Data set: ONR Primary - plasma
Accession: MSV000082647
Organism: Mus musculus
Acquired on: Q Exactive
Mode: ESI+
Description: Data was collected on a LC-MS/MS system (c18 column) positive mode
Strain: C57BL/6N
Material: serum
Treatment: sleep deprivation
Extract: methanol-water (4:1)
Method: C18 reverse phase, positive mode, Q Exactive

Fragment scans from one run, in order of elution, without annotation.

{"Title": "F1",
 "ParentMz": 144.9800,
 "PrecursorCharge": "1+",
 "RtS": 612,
 "peak_mz": [62.929,103.956,121.966,144.982],
 "i": [24,27,100,17]}

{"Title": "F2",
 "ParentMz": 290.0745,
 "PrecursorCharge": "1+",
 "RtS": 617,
 "peak_mz": [125.997,149.013,163.017,166.970,244.904,265.042,267.059,267.919,288.060,290.075],
 "i": [9,8,6,11,10,23,100,6,6,56]}

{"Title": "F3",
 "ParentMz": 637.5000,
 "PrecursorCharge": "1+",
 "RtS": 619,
 "peak_mz": [57.034,59.050,178.160,225.287,283.263,311.295,516.127,637.503],
 "i": [5,7,5,6,14,7,6,100]}

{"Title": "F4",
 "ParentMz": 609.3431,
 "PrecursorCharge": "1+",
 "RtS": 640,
 "peak_mz": [328.078,368.133,384.142,440.207,496.269,497.272,552.331,571.723,579.605,609.339],
 "i": [8,8,13,30,58,13,10,7,8,100]}

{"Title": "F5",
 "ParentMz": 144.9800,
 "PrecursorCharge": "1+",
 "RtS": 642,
 "peak_mz": [62.929,103.956,121.966,144.982],
 "i": [21,26,100,17]}

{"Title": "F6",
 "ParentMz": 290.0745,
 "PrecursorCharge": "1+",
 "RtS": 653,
 "peak_mz": [125.998,163.018,202.894,243.920,244.904,265.043,266.936,267.059,267.920,290.074],
 "i": [19,18,20,17,49,25,15,100,36,51]}

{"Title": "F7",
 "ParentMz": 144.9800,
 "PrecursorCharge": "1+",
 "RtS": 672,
 "peak_mz": [62.929,103.956,121.966,144.982],
 "i": [24,28,100,17]}

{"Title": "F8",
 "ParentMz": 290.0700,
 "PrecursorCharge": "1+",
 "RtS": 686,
 "peak_mz": [121.966,166.970,202.894,243.921,244.904,265.043,266.936,267.058,267.920,290.074],
 "i": [18,15,30,22,71,26,13,100,49,52]}

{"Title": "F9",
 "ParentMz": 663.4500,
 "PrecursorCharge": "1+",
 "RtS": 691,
 "peak_mz": [57.070,170.963,220.093,262.117,327.077,383.141,439.202,495.266,551.328,607.392],
 "i": [26,7,8,9,38,40,43,100,39,14]}

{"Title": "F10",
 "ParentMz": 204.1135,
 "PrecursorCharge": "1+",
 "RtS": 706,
 "peak_mz": [62.929,103.955,113.964,121.966,135.982,139.977,144.982,162.993,181.003,190.999],
 "i": [7,13,10,100,4,15,46,28,58,5]}
